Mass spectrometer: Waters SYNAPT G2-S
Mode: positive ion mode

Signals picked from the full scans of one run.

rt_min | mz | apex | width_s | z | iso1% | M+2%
4.42 | 137.071 | 2.6e5 | 3 | 1 | 6 | -
4.44 | 333.334 | 6.0e3 | 22 | 1 | 15 | -
4.47 | 360.362 | 1.7e4 | 22 | 1 | 25 | 4
4.49 | 132.102 | 2.3e4 | 4 | 1 | 7 | -
4.49 | 211.108 | 8.9e3 | 4 | 1 | 11 | -
4.49 | 254.160 | 5.3e3 | 4 | - | - | -
4.49 | 158.117 | 3.8e3 | 19 | 1 | 13 | -
4.51 | 332.331 | 2.6e4 | 22 | - | - | -
4.51 | 346.222 | 3.7e3 | 5 | 1 | 25 | -
4.51 | 304.299 | 2.8e3 | 22 | - | - | -
4.54 | 260.149 | 3.2e3 | 5 | 1 | 13 | -
4.56 | 230.186 | 5.8e3 | 5 | 1 | 14 | -
4.56 | 340.102 | 4.0e3 | 19 | 1 | 19 | 5
4.58 | 138.055 | 3.0e5 | 12 | 1 | 6 | 1
4.58 | 109.076 | 1.1e4 | 5 | 1 | 7 | -
4.58 | 160.097 | 5.4e3 | 9 | 1 | 7 | -
4.58 | 126.103 | 4.4e3 | 5 | - | - | -
4.60 | 142.123 | 1.4e4 | 5 | 1 | 9 | -
4.60 | 229.155 | 1.4e4 | 9 | 1 | 12 | 1
4.62 | 127.039 | 3.0e3 | 9 | 1 | 9 | -
4.64 | 176.011 | 1.8e4 | 4 | 1 | 7 | 6
4.64 | 132.021 | 9.1e3 | 4 | - | - | -
4.64 | 182.058 | 3.0e3 | 5 | 1 | 10 | -
4.66 | 364.904 | 4.2e3 | 5 | 1 | 8 | 33
4.66 | 267.111 | 3.4e3 | 7 | - | - | -
4.67 | 201.934 | 1.6e4 | 10 | 1 | 3 | 15
4.67 | 225.970 | 7.1e3 | 6 | 1 | 9 | 18
4.69 | 299.910 | 7.5e3 | 14 | - | - | -
4.69 | 378.982 | 6.4e3 | 15 | 1 | 15 | -
4.69 | 397.887 | 5.4e3 | 15 | - | - | -
4.69 | 715.853 | 4.0e3 | 6 | 1 | 24 | 72
4.69 | 617.877 | 3.2e3 | 5 | 1 | 16 | 43
4.72 | 122.071 | 9.9e3 | 5 | 1 | 7 | -
4.72 | 144.048 | 8.2e3 | 5 | 1 | 6 | -
4.72 | 495.864 | 5.5e3 | 21 | 1 | 11 | 36
4.72 | 265.112 | 3.5e3 | 5 | 1 | 16 | -
4.74 | 691.817 | 1.5e4 | 20 | 1 | 14 | 56
4.74 | 593.840 | 7.7e3 | 21 | 1 | 12 | 57
4.84 | 138.938 | 1.5e4 | 17 | - | - | -
4.87 | 136.940 | 1.5e5 | 17 | - | - | -
4.87 | 532.844 | 1.8e4 | 15 | - | - | -
4.87 | 434.867 | 3.9e3 | 15 | - | - | -
4.87 | 335.895 | 2.8e3 | 16 | - | - | -
4.87 | 727.802 | 2.8e3 | 14 | - | - | -
4.89 | 234.917 | 1.6e5 | 16 | 1 | 3 | 17
4.89 | 630.821 | 2.1e4 | 15 | 1 | 11 | 12
4.89 | 826.775 | 8.6e3 | 14 | 1 | 17 | 18
4.91 | 728.798 | 4.2e3 | 15 | 1 | 19 | 18
4.92 | 528.847 | 3.1e5 | 14 | 1 | 7 | 39
4.92 | 626.824 | 2.7e5 | 14 | 1 | 9 | 48
4.92 | 332.894 | 2.4e5 | 15 | 1 | 4 | 25
4.92 | 430.870 | 8.1e4 | 15 | 1 | 7 | 32
4.92 | 822.778 | 5.2e4 | 14 | 1 | 13 | 67
4.92 | 724.801 | 3.1e4 | 15 | 1 | 12 | 53
4.92 | 336.891 | 4.9e3 | 15 | - | - | -
4.99 | 378.982 | 6.9e3 | 9 | 1 | 13 | 22
4.99 | 756.811 | 2.7e3 | 4 | 1 | 18 | 58
5.01 | 201.934 | 2.6e4 | 9 | 1 | 3 | 17
5.01 | 198.053 | 7.2e3 | 6 | 1 | 9 | 10
5.03 | 364.904 | 1.3e4 | 10 | 1 | 5 | 29
5.04 | 527.873 | 2.8e3 | 9 | 1 | 14 | 40
5.08 | 332.331 | 1.3e4 | 11 | 1 | 23 | 3
5.08 | 360.362 | 7.5e3 | 11 | 1 | 29 | 5
5.08 | 341.027 | 2.7e3 | 14 | 1 | 16 | 10
5.10 | 204.123 | 6.9e3 | 9 | 1 | 13 | -
5.10 | 257.081 | 4.8e3 | 5 | 1 | 14 | -
5.10 | 471.067 | 3.2e3 | 6 | 1 | 27 | -
5.10 | 229.154 | 2.8e3 | 8 | 1 | 13 | -
5.11 | 174.124 | 2.9e4 | 7 | 1 | 7 | -
5.14 | 230.125 | 5.7e3 | 5 | 1 | 12 | -
5.14 | 188.103 | 2.9e3 | 5 | - | - | -
5.16 | 127.039 | 4.1e3 | 15 | 1 | 9 | -
5.18 | 126.022 | 8.9e3 | 15 | - | - | -
5.18 | 273.076 | 3.1e3 | 4 | 1 | 16 | -
5.18 | 427.136 | 2.7e3 | 11 | 1 | 22 | -
5.24 | 332.331 | 1.1e4 | 5 | 1 | 26 | -
5.24 | 360.362 | 7.3e3 | 6 | 1 | 29 | -
5.24 | 185.960 | 3.1e3 | 5 | - | - | -
5.26 | 347.034 | 3.4e3 | 6 | - | - | -
5.28 | 284.972 | 8.9e3 | 7 | 1 | 7 | 8
5.28 | 202.969 | 4.5e3 | 7 | 1 | 5 | -
5.28 | 344.984 | 2.7e3 | 9 | - | - | -
5.30 | 530.980 | 8.1e3 | 10 | 1 | 14 | 11
5.30 | 448.977 | 6.0e3 | 10 | 1 | 11 | 10
5.30 | 694.987 | 4.4e3 | 10 | 1 | 16 | 9
5.30 | 776.991 | 4.2e3 | 10 | 1 | 21 | 10
5.30 | 612.983 | 3.6e3 | 10 | - | - | -
5.36 | 843.520 | 3.8e3 | 8 | - | - | -
5.38 | 186.995 | 2.1e5 | 12 | 1 | 3 | 1
5.38 | 843.019 | 1.7e5 | 9 | 1 | 16 | 3
5.38 | 104.992 | 1.5e5 | 12 | 1 | 2 | -
5.38 | 761.016 | 1.3e5 | 9 | 1 | 15 | 4
5.38 | 174.050 | 1.1e4 | 6 | 1 | 7 | -
5.38 | 338.056 | 9.4e3 | 6 | 1 | 12 | -
5.38 | 584.065 | 6.5e3 | 6 | 1 | 20 | -
5.38 | 802.017 | 6.0e3 | 9 | 1 | 17 | -
5.38 | 666.068 | 3.9e3 | 6 | 1 | 23 | -
5.38 | 830.074 | 3.7e3 | 6 | - | - | -
5.38 | 502.061 | 3.4e3 | 6 | 1 | 15 | -
5.38 | 748.071 | 3.4e3 | 6 | - | - | -
